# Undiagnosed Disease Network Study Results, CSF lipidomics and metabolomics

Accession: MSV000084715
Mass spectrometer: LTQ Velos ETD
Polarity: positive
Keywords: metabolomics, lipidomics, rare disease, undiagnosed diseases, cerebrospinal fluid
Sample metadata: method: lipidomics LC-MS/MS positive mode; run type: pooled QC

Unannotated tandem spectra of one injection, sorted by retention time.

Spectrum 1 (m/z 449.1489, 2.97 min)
ProductMz & abundance \\
260.9926 & 66 \\
337.0238 & 550 \\
393.0865 & 999 \\
449.1476 & 122 \\

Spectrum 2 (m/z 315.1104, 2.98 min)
ProductMz & abundance \\
115.9888 & 136 \\
143.9189 & 127 \\
146.9949 & 150 \\
153.1258 & 158 \\
162.0024 & 145 \\
187.1132 & 401 \\
233.0921 & 999 \\
255.1129 & 410 \\
255.1586 & 896 \\
256.1638 & 263 \\
269.2971 & 759 \\
269.7307 & 120 \\
283.1077 & 322 \\
297.1865 & 389 \\

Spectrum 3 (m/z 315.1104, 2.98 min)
ProductMz & abundance \\
133.0434 & 105 \\
182.1810 & 71 \\
183.1507 & 75 \\
187.2138 & 108 \\
207.0482 & 64 \\
233.2164 & 334 \\
255.1937 & 495 \\
256.1168 & 105 \\
257.1998 & 81 \\
269.1458 & 354 \\
283.1885 & 329 \\
287.1983 & 93 \\
297.2036 & 999 \\
298.0557 & 82 \\

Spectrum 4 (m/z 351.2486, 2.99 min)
ProductMz & abundance \\
171.1171 & 274 \\
172.1312 & 191 \\
210.1028 & 212 \\
211.1868 & 203 \\
218.1212 & 268 \\
219.1442 & 137 \\
291.1553 & 136 \\
293.2863 & 75 \\
305.1438 & 134 \\
315.1985 & 157 \\
319.1399 & 161 \\
323.2806 & 67 \\
333.1487 & 999 \\
334.2460 & 131 \\

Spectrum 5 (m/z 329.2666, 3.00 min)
ProductMz & abundance \\
98.9842 & 11 \\
130.0650 & 8 \\
141.1033 & 6 \\
142.0632 & 8 \\
164.9216 & 10 \\
169.0957 & 6 \\
186.9093 & 6 \\
189.0745 & 100 \\
211.1079 & 7 \\
226.8865 & 15 \\
300.1693 & 11 \\
301.1753 & 8 \\
311.1627 & 19 \\
329.2668 & 999 \\

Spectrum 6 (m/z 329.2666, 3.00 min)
ProductMz & abundance \\
186.1758 & 117 \\
189.1073 & 166 \\
197.1389 & 117 \\
211.1687 & 119 \\
237.2651 & 123 \\
251.0566 & 183 \\
253.1111 & 111 \\
255.2104 & 351 \\
269.1824 & 201 \\
271.1897 & 168 \\
297.1539 & 157 \\
301.1910 & 234 \\
311.1227 & 999 \\
312.1627 & 197 \\

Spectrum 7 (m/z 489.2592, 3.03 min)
ProductMz & abundance \\
216.0754 & 175 \\
274.0894 & 132 \\
401.2358 & 105 \\
404.9955 & 112 \\
429.0548 & 273 \\
430.0639 & 108 \\
431.1785 & 282 \\
432.2367 & 104 \\
453.1567 & 312 \\
457.2954 & 120 \\
470.2167 & 170 \\
471.2621 & 999 \\
472.3159 & 442 \\
481.1311 & 177 \\

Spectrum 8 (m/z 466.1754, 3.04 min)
ProductMz & abundance \\
337.0238 & 192 \\
393.0864 & 999 \\
449.1479 & 83 \\

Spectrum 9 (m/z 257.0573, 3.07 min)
ProductMz & abundance \\
116.1453 & 116 \\
117.1188 & 28 \\
131.0799 & 59 \\
154.1589 & 86 \\
159.0699 & 999 \\
171.1342 & 73 \\
183.1635 & 52 \\
189.0507 & 307 \\
197.0716 & 55 \\
201.1485 & 25 \\
211.1918 & 63 \\
215.1563 & 68 \\
238.2297 & 125 \\
239.2097 & 189 \\

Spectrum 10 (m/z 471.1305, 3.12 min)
ProductMz & abundance \\
297.1803 & 6 \\
330.9554 & 9 \\
359.1739 & 7 \\
389.1527 & 11 \\
411.2729 & 20 \\
413.3032 & 16 \\
414.1769 & 6 \\
435.0542 & 9 \\
439.2967 & 17 \\
453.3086 & 124 \\
454.2526 & 23 \\
461.9885 & 12 \\
462.9799 & 10 \\
471.1300 & 999 \\

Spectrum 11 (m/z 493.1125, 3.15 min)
ProductMz & abundance \\
354.3336 & 21 \\
410.8920 & 20 \\
421.8985 & 30 \\
433.0455 & 35 \\
434.1026 & 20 \\
435.2541 & 35 \\
436.3624 & 18 \\
456.4613 & 21 \\
474.2488 & 31 \\
475.3457 & 81 \\
476.3869 & 20 \\
484.1668 & 37 \\
484.9526 & 33 \\
493.1165 & 999 \\

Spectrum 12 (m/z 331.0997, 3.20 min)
ProductMz & abundance \\
133.0270 & 370 \\
145.1638 & 37 \\
149.0639 & 80 \\
156.9464 & 39 \\
196.9802 & 999 \\
271.1399 & 72 \\
285.1729 & 49 \\
286.9764 & 33 \\
289.1947 & 30 \\
295.2435 & 52 \\
299.1536 & 125 \\
303.0349 & 390 \\
313.1411 & 304 \\
314.1466 & 35 \\

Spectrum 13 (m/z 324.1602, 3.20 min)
ProductMz & abundance \\
99.0440 & 36 \\
208.1273 & 59 \\
217.1025 & 48 \\
231.1070 & 55 \\
232.1135 & 81 \\
233.1224 & 39 \\
259.1018 & 87 \\
260.1082 & 208 \\
263.1332 & 196 \\
264.1393 & 27 \\
291.1280 & 770 \\
292.1343 & 113 \\
294.1498 & 127 \\
324.1607 & 999 \\

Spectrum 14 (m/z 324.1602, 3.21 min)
ProductMz & abundance \\
99.0314 & 69 \\
114.0931 & 32 \\
260.0750 & 31 \\
263.1133 & 114 \\
265.2208 & 71 \\
279.2451 & 37 \\
290.1515 & 53 \\
291.0898 & 999 \\
292.1150 & 113 \\
294.1838 & 99 \\
296.2052 & 33 \\
305.2995 & 46 \\
306.2681 & 119 \\
307.2321 & 87 \\

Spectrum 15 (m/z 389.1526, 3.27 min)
ProductMz & abundance \\
132.9877 & 135 \\
299.1683 & 200 \\
313.0339 & 192 \\
319.1255 & 174 \\
329.1731 & 324 \\
331.1859 & 259 \\
333.1321 & 151 \\
343.2243 & 118 \\
345.1341 & 580 \\
353.2844 & 366 \\
357.2990 & 297 \\
361.3163 & 109 \\
371.1217 & 999 \\
372.2636 & 678 \\

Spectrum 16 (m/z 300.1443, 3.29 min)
ProductMz & abundance \\
143.0434 & 112 \\
145.0805 & 190 \\
159.1232 & 96 \\
241.1879 & 177 \\
254.2779 & 132 \\
257.2728 & 105 \\
258.2060 & 139 \\
264.1239 & 97 \\
265.2299 & 97 \\
268.1996 & 440 \\
272.2376 & 231 \\
281.1768 & 90 \\
282.3006 & 959 \\
283.2559 & 999 \\

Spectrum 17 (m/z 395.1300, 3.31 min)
ProductMz & abundance \\
185.1024 & 183 \\
239.2430 & 92 \\
243.2112 & 326 \\
275.1857 & 130 \\
277.2548 & 90 \\
301.1452 & 210 \\
319.0984 & 999 \\
335.1997 & 162 \\
337.1795 & 117 \\
339.0760 & 224 \\
359.0966 & 107 \\
363.1735 & 232 \\
377.1411 & 722 \\
378.1341 & 97 \\

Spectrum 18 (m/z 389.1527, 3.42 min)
ProductMz & abundance \\
100.9437 & 81 \\
133.0655 & 225 \\
148.0884 & 92 \\
149.0597 & 435 \\
159.0447 & 108 \\
161.0712 & 980 \\
174.9193 & 80 \\
192.1884 & 77 \\
197.0268 & 907 \\
219.0764 & 999 \\
243.1008 & 121 \\
255.0333 & 245 \\
319.1171 & 111 \\
345.1160 & 635 \\

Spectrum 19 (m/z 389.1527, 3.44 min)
ProductMz & abundance \\
196.9832 & 185 \\
307.1292 & 107 \\
317.2417 & 112 \\
319.2500 & 250 \\
329.0796 & 327 \\
331.2023 & 270 \\
333.1655 & 116 \\
345.1311 & 999 \\
346.1874 & 132 \\
353.2645 & 205 \\
357.2271 & 249 \\
361.1235 & 160 \\
371.2657 & 829 \\
372.2352 & 749 \\

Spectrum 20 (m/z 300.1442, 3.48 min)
ProductMz & abundance \\
132.0225 & 33 \\
160.0467 & 109 \\
226.1911 & 84 \\
240.1347 & 52 \\
241.1036 & 37 \\
254.3071 & 43 \\
258.2542 & 61 \\
264.2070 & 395 \\
268.2322 & 64 \\
272.2289 & 96 \\
281.0094 & 62 \\
282.2984 & 481 \\
283.2059 & 338 \\
300.1473 & 999 \\

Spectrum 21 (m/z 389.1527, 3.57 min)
ProductMz & abundance \\
133.0723 & 178 \\
197.1038 & 151 \\
240.0968 & 114 \\
273.2312 & 101 \\
329.0893 & 515 \\
330.2346 & 116 \\
331.1988 & 215 \\
343.2553 & 136 \\
345.1232 & 999 \\
346.1653 & 108 \\
353.1816 & 223 \\
357.2397 & 191 \\
371.1411 & 800 \\
372.2443 & 592 \\

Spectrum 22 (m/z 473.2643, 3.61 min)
ProductMz & abundance \\
121.0656 & 139 \\
133.0862 & 380 \\
165.0918 & 106 \\
247.2066 & 160 \\
284.7693 & 108 \\
291.2353 & 130 \\
357.1472 & 713 \\
371.1607 & 106 \\
392.1377 & 139 \\
393.1278 & 360 \\
409.1759 & 467 \\
413.1308 & 999 \\
414.1356 & 156 \\
431.1398 & 329 \\

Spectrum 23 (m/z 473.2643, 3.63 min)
ProductMz & abundance \\
413.0765 & 410 \\
414.1039 & 144 \\
415.1421 & 144 \\
417.1992 & 80 \\
425.4900 & 319 \\
429.3623 & 83 \\
437.2509 & 135 \\
455.1615 & 376 \\
456.1560 & 86 \\
461.5464 & 150 \\
464.2011 & 149 \\
464.9807 & 71 \\
467.3476 & 999 \\
468.2499 & 77 \\

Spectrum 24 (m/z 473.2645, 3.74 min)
ProductMz & abundance \\
388.0411 & 64 \\
413.1445 & 401 \\
414.0945 & 114 \\
415.1176 & 135 \\
419.7070 & 105 \\
427.3816 & 91 \\
437.1755 & 101 \\
441.2719 & 70 \\
454.5196 & 70 \\
455.2106 & 217 \\
456.3243 & 153 \\
464.9248 & 60 \\
467.3212 & 999 \\
473.2582 & 501 \\

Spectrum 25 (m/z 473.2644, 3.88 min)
ProductMz & abundance \\
329.2408 & 39 \\
360.2835 & 59 \\
413.0793 & 177 \\
414.1117 & 48 \\
415.2180 & 66 \\
425.3739 & 486 \\
426.0993 & 43 \\
427.3322 & 73 \\
429.7621 & 52 \\
437.1632 & 71 \\
454.4432 & 62 \\
455.1938 & 142 \\
461.8491 & 146 \\
467.3411 & 999 \\

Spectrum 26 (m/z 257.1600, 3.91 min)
ProductMz & abundance \\
115.0103 & 999 \\
116.0280 & 647 \\
117.0732 & 93 \\
159.1262 & 200 \\
171.0433 & 25 \\
183.1276 & 51 \\
197.0647 & 39 \\
199.1790 & 29 \\
201.1215 & 39 \\
215.1281 & 41 \\
221.1810 & 53 \\
229.1347 & 30 \\
239.1881 & 234 \\
240.1391 & 25 \\

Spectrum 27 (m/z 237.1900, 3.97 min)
ProductMz & abundance \\
86.1223 & 999 \\
87.0996 & 598 \\

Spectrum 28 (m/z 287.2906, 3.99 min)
ProductMz & abundance \\
104.0662 & 117 \\
128.0520 & 136 \\
147.0590 & 999 \\
179.0587 & 22 \\
227.2590 & 22 \\
241.1652 & 26 \\
257.2486 & 70 \\
259.1927 & 22 \\
269.1514 & 126 \\

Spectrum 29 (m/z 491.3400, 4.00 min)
ProductMz & abundance \\
257.1625 & 999 \\
393.0866 & 211 \\
449.1489 & 118 \\

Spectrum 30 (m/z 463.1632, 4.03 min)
ProductMz & abundance \\
147.1170 & 42 \\
177.0313 & 29 \\
275.0081 & 321 \\
351.0396 & 359 \\
407.1020 & 999 \\
